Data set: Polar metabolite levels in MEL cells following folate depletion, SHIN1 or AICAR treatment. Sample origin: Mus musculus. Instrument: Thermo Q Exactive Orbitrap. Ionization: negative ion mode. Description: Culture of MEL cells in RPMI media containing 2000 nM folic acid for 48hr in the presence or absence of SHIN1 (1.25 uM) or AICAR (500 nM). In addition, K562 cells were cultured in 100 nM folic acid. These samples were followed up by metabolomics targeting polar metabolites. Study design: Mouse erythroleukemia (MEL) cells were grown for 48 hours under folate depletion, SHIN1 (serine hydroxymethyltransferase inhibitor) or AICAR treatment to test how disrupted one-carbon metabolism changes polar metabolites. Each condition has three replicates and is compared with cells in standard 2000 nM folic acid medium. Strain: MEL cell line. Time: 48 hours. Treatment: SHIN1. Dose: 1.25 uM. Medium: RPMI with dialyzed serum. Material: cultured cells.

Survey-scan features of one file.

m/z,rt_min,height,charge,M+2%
493.842,17.94,8.7e4,-,-
91.720,17.94,7.6e4,-,-
852.712,17.96,7.3e5,-,-
832.713,17.96,6.9e5,-,-
737.418,17.96,4.3e5,-,-
692.784,17.96,3.1e5,-,-
843.384,17.96,2.9e5,-,-
384.875,17.96,2.6e5,-,-
715.758,17.96,2.0e5,-,-
99.008,17.96,1.9e5,-,-
190.955,17.96,1.9e5,-,-
156.955,17.96,1.9e5,-,-
372.893,17.96,1.8e5,-,-
323.905,17.96,1.8e5,-,-
900.696,17.96,1.8e5,-,-
331.893,17.96,1.7e5,-,-
780.235,17.96,1.7e5,-,-
554.812,17.96,1.5e5,-,-
485.852,17.96,8.7e4,-,-
101.981,17.96,7.5e4,-,-
73.727,17.96,6.9e4,-,-
759.409,17.98,4.6e5,-,-
905.693,17.98,4.3e5,-,-
958.676,17.98,4.3e5,-,-
171.960,17.98,4.0e5,-,-
162.953,17.98,3.9e5,-,-
794.730,17.98,3.7e5,-,-
621.286,17.98,3.4e5,2,-
277.924,17.98,3.2e5,-,-
122.963,17.98,3.0e5,-,-
162.965,17.98,2.7e5,-,-
865.374,17.98,2.7e5,-,-
662.774,17.98,2.7e5,-,-
853.213,17.98,2.4e5,-,-
747.246,17.98,2.3e5,2,-
100.982,17.98,2.1e5,-,-
991.660,17.98,2.1e5,-,-
142.982,17.98,1.7e5,-,-
835.375,17.98,1.7e5,-,-
168.961,17.98,1.4e5,-,-
211.952,17.98,1.3e5,-,-
606.789,17.98,1.1e5,-,-
885.696,18.01,4.7e5,1,-
534.814,18.01,4.2e5,-,-
914.025,18.01,3.4e5,-,-
727.250,18.01,3.2e5,2,-
938.677,18.01,3.2e5,-,-
167.960,18.01,2.5e5,-,-
588.299,18.01,2.5e5,2,-
924.681,18.01,2.2e5,-,-
100.989,18.01,2.0e5,-,-
568.303,18.01,1.9e5,2,-
800.230,18.01,1.7e5,2,-
708.758,18.01,1.6e5,-,-
936.016,18.01,1.6e5,-,-
609.791,18.01,1.1e5,-,-
163.015,18.01,8.7e4,-,-
461.836,18.03,9.5e5,-,-
799.729,18.03,7.6e5,-,-
807.715,18.03,4.4e5,-,-
724.087,18.03,4.0e5,-,-
82.975,18.03,3.6e5,-,-
860.699,18.03,2.1e5,-,-
818.713,18.03,2.1e5,-,-
833.715,18.03,2.0e5,-,-
670.762,18.03,1.9e5,-,-
893.684,18.03,1.9e5,-,-
694.091,18.03,1.9e5,-,-
848.709,18.03,1.8e5,-,-
787.718,18.05,6.2e5,1,-
376.370,18.05,5.2e5,-,-
356.374,18.05,4.2e5,-,-
674.769,18.05,3.9e5,-,-
694.764,18.05,3.2e5,-,-
674.269,18.05,2.8e5,-,-
800.055,18.05,2.6e5,-,-
514.818,18.05,2.3e5,-,-
729.411,18.05,1.7e5,-,-
649.269,18.05,1.6e5,-,-
343.384,18.05,1.6e5,-,-
805.381,18.05,1.6e5,-,-
764.733,18.05,1.5e5,-,-
815.702,18.05,1.5e5,-,-
575.788,18.08,9.5e5,-,-
648.767,18.08,9.4e5,1,-
595.784,18.08,8.3e5,1,-
681.755,18.08,7.9e5,1,-
701.751,18.08,7.8e5,1,-
409.356,18.08,5.7e5,1,-
668.764,18.08,5.3e5,-,-
754.733,18.08,4.5e5,1,-
302.890,18.08,3.9e5,-,-
913.680,18.08,2.9e5,-,-
795.706,18.08,2.7e5,-,-
868.687,18.08,2.4e5,-,-
629.273,18.08,1.8e5,-,-
880.694,18.08,1.8e5,-,-
542.801,18.08,1.6e5,-,-
774.730,18.08,1.5e5,-,-
986.659,18.08,1.3e5,-,-
617.779,18.08,1.0e5,-,-
180.958,18.08,7.9e4,-,-
856.676,18.10,9.3e5,1,14
636.758,18.10,6.4e5,1,-
603.771,18.10,5.9e5,-,-
469.823,18.10,5.8e5,-,-
689.741,18.10,5.2e5,1,-
962.640,18.10,5.1e5,-,-
500.823,18.10,4.8e5,-,-
656.754,18.10,4.2e5,1,-
709.737,18.10,4.2e5,1,-
583.775,18.10,3.7e5,-,-
742.722,18.10,3.3e5,-,-
762.721,18.10,3.2e5,-,-
417.343,18.10,3.2e5,1,-
803.693,18.10,1.9e5,-,-
394.859,18.10,1.6e5,-,-
901.670,18.10,1.6e5,-,-
682.256,18.10,1.4e5,-,-
462.836,18.10,1.3e5,-,-
496.826,18.10,1.3e5,-,-
470.325,18.10,9.2e4,-,-
750.712,18.13,7.8e5,1,15
328.888,18.13,4.2e5,-,-
684.739,18.13,3.2e5,-,-
697.728,18.13,2.9e5,-,-
364.361,18.13,2.1e5,-,-
550.787,18.13,1.9e5,-,-
384.357,18.13,1.8e5,-,-
770.708,18.13,1.8e5,-,-
558.776,18.13,1.6e5,-,-
771.708,18.13,1.4e5,-,-
790.703,18.13,1.4e5,-,-
322.886,18.13,1.4e5,-,-
204.902,18.13,1.3e5,-,-
686.738,18.13,1.3e5,-,-
896.668,18.13,9.9e4,-,-
95.985,18.15,7.1e5,-,-
288.895,18.15,4.8e5,-,-
872.650,18.15,4.7e5,-,-
477.810,18.15,4.2e5,1,-
611.760,18.15,3.4e5,1,-
664.741,18.15,2.9e5,1,-
206.917,18.15,2.8e5,-,-
717.724,18.15,2.3e5,-,-
978.614,18.15,2.3e5,-,-
425.330,18.15,1.7e5,-,-
600.749,18.15,1.5e5,-,-
622.764,18.15,1.4e5,-,-
874.650,18.15,1.3e5,-,-
778.695,18.15,1.2e5,-,-
724.731,18.15,8.4e4,-,-
912.640,18.15,8.0e4,-,-
372.878,18.15,6.3e4,-,-
371.846,18.17,9.5e5,1,-
391.842,18.17,5.5e5,1,-
766.686,18.17,4.9e5,-,-
516.797,18.17,4.2e5,-,-
888.624,18.17,3.4e5,-,-
652.732,18.17,3.1e5,-,-
591.762,18.17,2.9e5,1,-
705.715,18.17,2.5e5,1,-
672.728,18.17,2.0e5,-,-
99.008,18.17,1.8e5,-,-
700.713,18.17,1.8e5,-,-
758.698,18.17,1.7e5,-,-
725.712,18.17,1.7e5,1,-
733.698,18.17,1.6e5,-,-
680.717,18.17,1.0e5,-,-
372.348,18.17,1.0e5,-,-
890.622,18.17,7.2e4,-,-
660.719,18.20,8.3e5,1,16
222.923,18.20,8.0e5,-,-
594.746,18.20,7.8e5,-,-
379.833,18.20,4.6e5,1,-
782.660,18.20,3.5e5,-,-
485.797,18.20,3.3e5,1,-
619.747,18.20,2.2e5,1,-
358.857,18.20,2.0e5,-,-
627.733,18.20,1.9e5,-,-
599.748,18.20,1.9e5,-,-
596.745,18.20,1.7e5,-,-
607.736,18.20,1.7e5,-,-
638.737,18.20,1.3e5,-,-
721.690,18.20,1.2e5,-,-
702.712,18.20,1.1e5,-,-
994.587,18.20,1.1e5,-,-
784.658,18.20,9.1e4,-,-
112.962,18.20,7.4e4,-,-
124.040,18.20,6.8e4,-,-
676.695,18.22,5.5e5,1,26
493.784,18.22,3.1e5,-,-
399.829,18.22,2.5e5,1,-
161.957,18.22,2.4e5,-,-
904.597,18.22,2.1e5,-,-
387.820,18.22,2.1e5,-,-
668.705,18.22,1.9e5,-,-
344.862,18.22,1.8e5,-,-
410.834,18.22,1.7e5,-,-
494.783,18.22,1.7e5,-,-
